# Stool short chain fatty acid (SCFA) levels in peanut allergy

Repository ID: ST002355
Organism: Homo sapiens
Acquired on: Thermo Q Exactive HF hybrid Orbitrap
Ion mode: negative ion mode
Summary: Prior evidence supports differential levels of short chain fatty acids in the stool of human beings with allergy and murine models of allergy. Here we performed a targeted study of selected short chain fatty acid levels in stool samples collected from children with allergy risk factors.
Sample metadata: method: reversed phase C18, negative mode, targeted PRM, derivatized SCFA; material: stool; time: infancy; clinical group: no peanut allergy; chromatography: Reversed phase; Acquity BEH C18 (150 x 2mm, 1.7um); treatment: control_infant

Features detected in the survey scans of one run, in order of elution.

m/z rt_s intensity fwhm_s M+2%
314.9242 383 5.4e3 7 -
384.8940 384 6.8e3 16 -
171.8310 384 6.6e3 11 -
314.8740 384 6.2e3 14 -
266.0784 385 9.6e3 3 -
308.0639 385 7.9e3 2 -
220.0361 385 1.2e4 3 -
430.9286 385 5.8e3 3 -
405.8765 385 5.7e3 2 -
322.8931 385 4.9e3 7 -
179.9020 385 5.9e3 43 -
387.8759 385 5.7e3 25 -
417.9253 385 6.3e3 14 -
242.8746 385 5.5e3 6 -
196.8941 385 5.4e3 10 -
252.0262 386 1.3e4 5 -
263.8894 386 4.9e3 13 -
160.9142 386 8.0e3 7 -
241.1080 386 6.4e3 25 -
237.9243 386 5.3e3 10 -
356.9410 386 5.5e3 3 -
323.0999 386 6.9e3 2 -
390.9017 386 6.7e3 64 -
158.8921 386 6.3e3 20 -
171.8310 387 7.1e3 6 -
204.8923 387 5.5e3 4 -
312.9355 387 5.3e3 7 -
391.8884 387 5.2e3 6 -
257.1030 387 2.0e4 30 -
468.8971 387 6.0e3 16 -
287.1137 387 5.6e3 3 -
271.0648 387 5.8e3 14 -
350.8586 387 5.6e3 3 -
219.8622 387 5.5e3 8 -
220.9236 387 4.9e3 12 -
225.0015 388 5.9e3 4 -
273.0982 388 5.2e3 5 -
273.9234 388 7.0e3 13 -
324.8589 388 6.0e3 13 -
226.9004 388 5.9e3 3 -
375.8440 388 5.6e3 11 -
239.1287 388 5.2e3 4 -
314.9241 388 5.2e3 27 -
174.9139 389 1.4e4 9 -
160.9144 389 8.2e3 5 -
235.8614 390 8.9e3 11 -
204.9562 390 4.8e3 11 -
171.8310 390 5.7e3 6 -
273.1345 390 5.1e3 8 -
329.8386 390 5.0e3 6 -
226.1103 390 4.8e3 4 -
448.0257 391 2.6e4 3 -
360.9535 391 8.8e3 3 -
327.0584 391 8.2e3 3 -
362.9513 391 6.0e3 2 -
159.9643 391 5.8e3 13 -
286.0837 391 5.2e3 6 -
180.9118 391 5.9e3 21 -
424.9117 391 5.3e3 4 -
174.9970 391 1.3e4 3 -
168.9479 391 6.6e3 6 -
180.8127 391 5.2e3 2 -
199.9207 392 1.2e4 66 -
288.9147 392 5.4e3 8 -
182.9208 392 5.1e3 4 -
360.8581 392 5.4e3 2 -
225.0015 392 5.1e3 3 -
172.8295 393 6.1e3 8 -
299.1137 393 5.4e3 20 -
228.9938 393 5.2e3 4 -
286.9123 393 5.0e3 7 -
168.9230 393 5.9e3 11 -
171.8311 393 6.8e3 4 -
267.8869 393 6.4e3 27 -
168.8354 393 5.9e3 29 -
259.9095 393 5.4e3 17 -
217.1077 393 5.3e3 11 -
160.9144 394 8.9e3 2 -
291.8651 394 5.9e3 23 -
181.0156 394 8.2e3 12 -
191.9302 394 5.8e3 5 -
174.9962 394 1.4e4 9 -
261.8924 394 7.2e3 53 -
207.9841 394 5.2e3 8 -
189.0762 394 5.0e3 4 -
335.8965 394 5.0e3 7 -
196.8845 394 4.9e3 2 -
206.0566 394 1.4e4 3 -
235.9903 394 8.6e3 12 -
266.0783 394 6.8e3 3 -
237.9243 395 5.4e3 5 -
239.1287 395 5.1e3 3 -
213.0765 395 5.0e3 2 -
336.0411 395 5.7e3 1 -
242.8747 396 6.8e3 6 -
202.9604 396 5.6e3 19 -
283.9470 396 5.1e3 4 -
164.8947 396 5.4e3 2 -
189.8700 396 5.3e3 3 -
350.8585 396 5.2e3 14 -
